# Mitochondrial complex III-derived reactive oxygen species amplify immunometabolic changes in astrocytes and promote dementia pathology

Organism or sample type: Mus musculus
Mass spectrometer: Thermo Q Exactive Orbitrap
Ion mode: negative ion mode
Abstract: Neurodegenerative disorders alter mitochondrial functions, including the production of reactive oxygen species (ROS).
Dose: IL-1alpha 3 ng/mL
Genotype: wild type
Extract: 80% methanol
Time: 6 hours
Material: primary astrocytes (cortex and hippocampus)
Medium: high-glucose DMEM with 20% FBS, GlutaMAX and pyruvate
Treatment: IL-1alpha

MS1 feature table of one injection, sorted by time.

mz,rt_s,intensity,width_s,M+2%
252.973,784,1.2e5,12,-
350.949,784,4.3e4,10,-
168.990,786,5.1e5,15,-
157.123,786,1.7e5,302,-
290.981,786,1.3e5,9,-
72.993,786,1.3e5,18,-
338.988,786,1.1e5,16,-
196.013,786,1.1e5,11,-
145.062,786,9.4e4,20,-
215.005,786,8.7e4,15,-
127.051,786,6.8e4,289,-
941.843,786,5.2e4,6,-
139.007,786,4.3e4,28,-
71.014,787,5.5e5,12,-
132.973,787,2.2e5,17,-
308.992,787,2.1e5,9,-
120.038,787,1.6e5,395,-
127.040,787,6.9e4,297,-
157.050,787,6.3e4,37,-
135.971,787,5.7e4,24,-
139.999,787,4.0e4,15,-
724.912,788,2.5e5,22,-
133.055,788,1.8e5,10,-
143.071,788,1.3e5,299,-
110.025,788,1.2e5,403,-
156.030,788,1.1e5,299,-
232.939,788,1.1e5,15,-
135.021,788,9.5e4,16,-
147.020,788,6.8e4,279,-
149.024,788,4.4e4,25,-
75.009,789,3.6e5,268,-
821.888,789,1.8e5,21,19
241.012,789,1.5e5,13,-
919.865,789,1.2e5,13,-
141.030,789,1.1e5,246,-
132.975,789,1.1e5,9,-
843.868,789,9.6e4,16,-
661.978,789,7.9e4,9,-
115.076,789,7.4e4,152,-
391.021,789,6.5e4,25,-
386.969,789,5.4e4,9,-
150.019,789,4.9e4,53,-
303.012,789,4.6e4,9,-
308.968,789,4.5e4,32,-
127.015,791,5.1e5,374,-
603.965,791,2.6e5,20,-
99.020,791,2.1e5,312,-
734.901,791,1.1e5,17,-
392.903,791,1.0e5,17,-
257.176,791,7.5e4,143,-
286.978,791,6.3e4,15,-
701.941,791,6.0e4,7,-
676.423,791,5.6e4,10,-
123.902,791,5.2e4,158,-
142.014,791,4.6e4,16,-
783.888,791,4.3e4,18,-
140.012,792,7.5e4,12,-
291.027,792,5.3e4,283,-
227.201,792,4.4e4,10,-
122.025,793,4.5e5,6,-
264.975,793,2.7e5,13,-
674.922,793,2.5e5,16,-
316.954,793,2.1e5,15,-
349.054,793,1.6e5,21,-
94.972,793,6.0e4,179,-
636.924,793,5.6e4,13,-
447.031,793,5.4e4,11,-
724.412,793,5.2e4,17,-
212.980,793,5.0e4,16,-
217.003,793,5.0e4,23,-
879.430,793,4.0e4,7,-
527.956,794,5.2e5,12,-
282.462,794,2.6e5,17,-
286.478,794,2.4e5,15,-
647.916,794,1.4e5,23,-
123.020,794,1.3e5,299,-
626.435,794,1.2e5,15,-
260.860,794,9.5e4,16,-
176.981,794,9.2e4,102,-
272.480,794,8.0e4,12,-
563.933,794,7.3e4,17,-
114.936,794,6.5e4,52,-
157.062,794,6.3e4,21,-
890.417,794,6.1e4,7,-
781.454,794,5.7e4,10,-
830.444,794,5.7e4,11,-
707.923,794,5.5e4,10,-
187.097,794,5.3e4,269,-
235.991,794,5.2e4,10,-
573.963,794,4.7e4,16,-
115.051,794,4.6e4,285,-
655.468,794,4.4e4,12,-
314.965,794,4.0e4,17,-
566.462,794,4.0e4,8,-
516.972,795,4.4e5,11,-
311.469,795,4.2e5,15,-
576.946,795,2.3e5,13,-
313.462,795,2.2e5,16,-
236.987,795,1.7e5,11,-
294.986,795,1.4e5,17,-
139.015,795,1.2e5,148,-
685.912,795,1.2e5,11,-
319.043,795,9.2e4,30,-
315.957,795,6.1e4,20,-
841.430,795,5.4e4,7,-
321.480,795,5.1e4,10,-
939.404,795,4.5e4,8,-
138.056,795,4.2e4,84,-
202.026,797,3.7e5,283,-
546.502,797,3.0e5,11,-
535.037,797,2.0e5,16,-
252.490,797,1.7e5,13,-
156.912,797,1.4e5,6,-
136.991,797,7.1e4,290,-
158.910,797,6.9e4,8,-
287.477,797,5.3e4,12,-
508.012,797,5.3e4,16,-
143.046,797,4.5e4,9,-
262.093,797,4.1e4,25,-
393.044,797,4.0e4,11,-
203.023,798,5.0e5,285,-
118.051,798,2.6e5,217,-
609.961,798,1.2e5,15,-
675.922,798,9.2e4,17,-
334.481,798,8.6e4,15,-
565.961,798,8.2e4,12,-
151.051,798,6.8e4,288,-
859.973,798,5.8e4,11,-
361.452,798,4.1e4,23,-
595.491,799,9.5e4,13,-
782.981,799,5.4e4,16,-
358.948,799,5.1e4,16,-
149.009,800,3.5e5,13,-
745.893,800,1.2e5,28,-
685.007,800,1.0e5,13,-
663.024,800,9.5e4,13,-
587.030,800,8.4e4,11,-
141.264,800,6.3e4,13,-
421.425,800,5.4e4,27,-
129.030,800,5.2e4,290,-
372.436,800,5.1e4,15,-
225.985,800,4.7e4,12,-
454.976,801,1.1e5,12,-
114.002,801,4.7e4,262,-
165.019,804,1.9e5,14,-
135.050,804,5.8e4,35,-
194.939,805,8.7e4,18,-
742.068,806,1.4e5,16,-
500.972,806,9.8e4,14,-
335.879,806,4.9e4,23,-
193.953,808,2.1e5,29,16
512.822,808,1.7e5,20,-
158.082,808,6.5e4,239,-
190.018,809,9.6e4,61,-
432.856,809,7.4e4,19,-
354.838,809,6.1e4,26,-
474.812,809,4.1e4,16,-
246.062,810,2.1e5,23,-
414.845,810,1.9e5,21,-
95.976,810,1.7e5,57,-
194.956,810,7.6e4,23,-
294.927,810,6.7e4,25,-
287.995,810,5.9e4,35,-
458.853,810,5.7e4,24,-
194.954,810,4.3e4,33,-
256.917,810,4.2e4,23,-
643.117,810,4.0e4,11,-
99.009,812,1.9e5,92,-
135.945,812,1.7e5,21,-
394.846,812,1.5e5,18,-
142.998,812,1.3e5,15,-
510.843,812,1.1e5,24,-
275.088,812,7.3e4,15,-
173.009,812,5.6e4,14,-
534.803,812,4.8e4,25,-
271.930,812,4.0e4,28,-
330.879,812,4.0e4,54,-
378.886,812,4.0e4,25,-
200.986,812,3.9e4,23,-
137.940,813,6.9e4,21,-
275.872,813,5.4e4,61,-
510.860,813,5.1e4,24,-
296.869,813,4.0e4,20,-
236.902,814,2.9e5,25,-
352.890,814,1.2e5,24,-
256.910,814,6.3e4,25,-
414.868,814,4.9e4,22,-
412.882,815,4.0e5,49,-
182.997,815,1.3e5,17,-
532.826,815,1.1e5,53,-
434.864,815,1.0e5,53,-
552.802,815,4.3e4,19,-
274.872,817,2.9e5,64,-
273.013,817,2.3e5,13,-
255.912,817,8.2e4,28,-
332.980,817,5.4e4,11,-
625.186,817,5.1e4,15,-
370.989,817,4.8e4,13,-
532.842,817,4.7e4,23,-
369.976,818,1.7e5,15,-
184.975,818,6.0e4,25,-
272.000,819,4.9e5,17,7
413.870,819,5.6e4,51,-
332.891,819,4.2e4,22,-
261.072,820,7.0e4,13,-
404.053,820,5.8e4,54,-
342.929,822,2.6e5,23,-
361.029,822,6.5e4,14,-
415.076,823,3.9e4,8,-
402.010,824,2.4e5,15,-
445.016,824,7.5e4,11,-
317.099,824,5.3e4,11,-
732.096,824,3.9e4,11,-
709.121,826,3.8e5,14,11
338.066,826,7.8e4,11,-
247.057,826,5.7e4,14,-
807.098,826,5.5e4,14,-
262.963,827,5.1e5,26,-
306.067,827,2.0e5,13,-
633.128,827,1.5e5,15,-
205.035,827,1.4e5,16,-
731.103,827,1.1e5,15,-
829.079,827,7.7e4,14,-
457.993,827,4.6e4,16,-
146.046,828,4.8e5,14,-
190.035,828,2.8e5,14,-
101.061,828,6.0e4,300,-
586.059,829,7.1e4,16,-
288.959,831,1.8e5,22,-
285.910,831,5.2e4,11,-
154.975,831,4.7e4,37,-
266.976,831,4.1e4,17,-
324.918,832,4.4e5,19,-
226.942,832,4.1e5,20,-
284.911,832,3.1e5,17,-
340.940,832,1.6e5,26,-
380.939,832,1.1e5,20,-
304.944,832,1.1e5,18,-
402.908,832,6.0e4,14,-
287.963,832,5.5e4,17,-
290.948,832,4.7e4,19,-
302.010,832,3.9e4,15,-
281.969,833,1.4e5,18,-
402.921,833,1.3e5,17,-
394.924,833,1.0e5,14,-
206.967,833,8.0e4,15,-
402.895,833,6.4e4,26,-
500.883,833,5.1e4,18,-
306.908,834,2.9e5,19,-
118.998,834,7.8e4,18,-
366.936,834,6.7e4,22,-
184.992,834,5.9e4,26,-
368.925,834,3.9e4,15,-
261.007,836,1.5e5,23,-
404.885,836,9.5e4,19,-
554.123,836,6.3e4,14,-
149.009,837,1.8e5,15,-
102.056,837,7.7e4,293,-
219.562,838,2.4e5,16,-
489.076,838,9.0e4,13,-
626.125,838,6.4e4,14,-
374.914,838,4.9e4,56,-
260.016,838,4.5e4,39,-
440.132,840,2.0e5,14,-
538.109,840,9.7e4,13,-
285.073,840,6.6e4,13,-
410.880,840,4.2e4,42,-
303.083,841,3.2e5,14,-
236.023,841,2.0e5,13,-
401.060,841,1.9e5,13,-
454.838,841,5.5e4,53,-
275.088,841,4.5e4,13,-
259.013,842,5.8e5,45,-
418.878,842,4.3e4,26,-
134.895,843,2.9e5,68,-
136.891,843,9.2e4,59,-
394.846,843,8.5e4,21,-
356.861,843,6.7e4,51,-
165.040,843,5.8e4,20,-
210.931,843,4.4e4,23,-
588.075,845,1.3e5,14,-
209.030,845,9.5e4,32,-
640.140,846,2.4e5,14,-
198.918,846,1.7e5,58,-
154.928,846,6.2e4,56,-
280.909,846,5.5e4,54,-
314.880,847,3.0e5,21,-
276.937,847,2.3e5,56,-
434.851,847,1.5e5,51,-
396.895,847,8.2e4,31,-
242.007,847,6.5e4,14,-
456.833,847,4.6e4,32,-
258.926,847,4.2e4,64,-
296.869,847,4.2e4,18,-
374.847,847,4.1e4,18,-
252.924,849,2.7e5,18,-
336.887,849,1.5e5,50,-
195.906,849,1.2e5,50,-
283.028,849,8.2e4,41,-
298.931,849,8.1e4,31,-
312.891,849,7.7e4,17,-
330.901,849,7.0e4,18,-
175.946,849,6.4e4,27,-
232.902,849,4.9e4,58,-
192.911,849,4.4e4,69,-
234.913,850,1.7e5,17,-
208.934,850,1.3e5,21,-
450.981,850,8.7e4,12,-
175.998,850,8.1e4,16,-
272.924,850,5.7e4,27,-
200.943,850,4.3e4,26,-
289.068,851,4.6e5,12,-
261.073,851,1.8e5,12,-
271.057,851,1.3e5,10,-
260.963,851,9.9e4,39,-
298.919,851,9.0e4,34,-
387.045,851,7.6e4,12,-
260.975,851,7.2e4,35,-
276.895,851,4.4e4,37,-
176.944,851,4.2e4,49,-
205.035,853,1.4e5,14,-
535.084,853,6.8e4,18,-
139.040,853,4.0e4,17,-
229.046,854,7.4e4,12,-
247.057,855,2.9e5,10,-
352.968,855,1.6e5,12,-
272.883,855,1.0e5,46,-
186.965,855,9.9e4,13,-
457.050,855,7.0e4,8,-
228.921,855,5.7e4,13,-
264.951,856,2.8e5,9,-
322.929,856,2.1e5,12,-
384.886,856,4.7e4,12,-
245.951,856,4.3e4,12,-
387.035,858,6.1e4,8,-
263.958,858,5.9e4,12,-
156.936,858,5.5e4,12,-
98.967,858,4.8e4,68,-
288.950,858,3.9e4,13,-
88.988,859,3.8e5,15,-
148.964,859,1.5e5,14,-
246.941,859,8.7e4,10,-
348.902,859,6.8e4,12,-
138.980,859,5.4e4,17,-
286.934,859,4.8e4,10,-
376.913,859,4.6e4,11,-
394.924,860,1.2e5,9,-
300.950,862,1.8e5,24,-
314.894,862,1.7e5,79,-
442.017,862,9.3e4,20,-
336.876,862,6.2e4,28,-
286.924,862,4.6e4,10,-
504.944,862,4.0e4,27,-
266.900,863,5.3e5,14,-
282.953,864,5.4e5,22,-
602.905,864,2.7e5,17,18
246.932,864,8.5e4,10,-
178.922,864,7.7e4,11,-
267.900,864,7.6e4,11,-
342.919,864,7.2e4,14,-
798.853,864,4.2e4,11,-
553.917,864,3.9e4,10,-
324.909,865,2.0e5,13,-
700.881,865,1.7e5,18,16
269.950,865,1.1e5,15,-
624.888,865,7.7e4,23,-
586.933,865,6.8e4,22,-
275.017,865,6.7e4,33,-
274.964,865,5.1e4,15,-
252.960,867,3.3e5,16,-
282.971,867,1.9e5,16,-
97.959,867,1.2e5,16,-
722.859,867,6.1e4,17,-
504.928,867,4.7e4,14,-
194.939,867,4.6e4,10,-
253.462,867,4.5e4,13,-
122.025,868,4.4e5,256,-
402.994,868,3.3e5,15,-
118.942,868,9.3e4,18,-
336.867,868,7.3e4,20,-
175.937,868,7.2e4,23,-
294.862,868,4.9e4,13,-
299.955,868,4.3e4,14,-
195.927,869,5.1e5,13,-
176.917,869,3.2e5,13,-
336.858,869,1.1e5,10,-
314.875,869,1.0e5,11,-
276.842,869,9.6e4,9,-
412.849,869,9.3e4,13,-
314.864,869,7.9e4,9,-
232.883,869,7.8e4,13,-
238.972,869,6.1e4,16,-
270.948,869,5.4e4,14,-
236.883,869,3.9e4,11,-
196.885,870,5.3e5,15,-
111.020,870,2.6e5,262,-
178.950,870,1.4e5,18,-
218.905,870,1.1e5,14,-
197.885,870,6.6e4,14,-
259.839,870,6.6e4,10,-
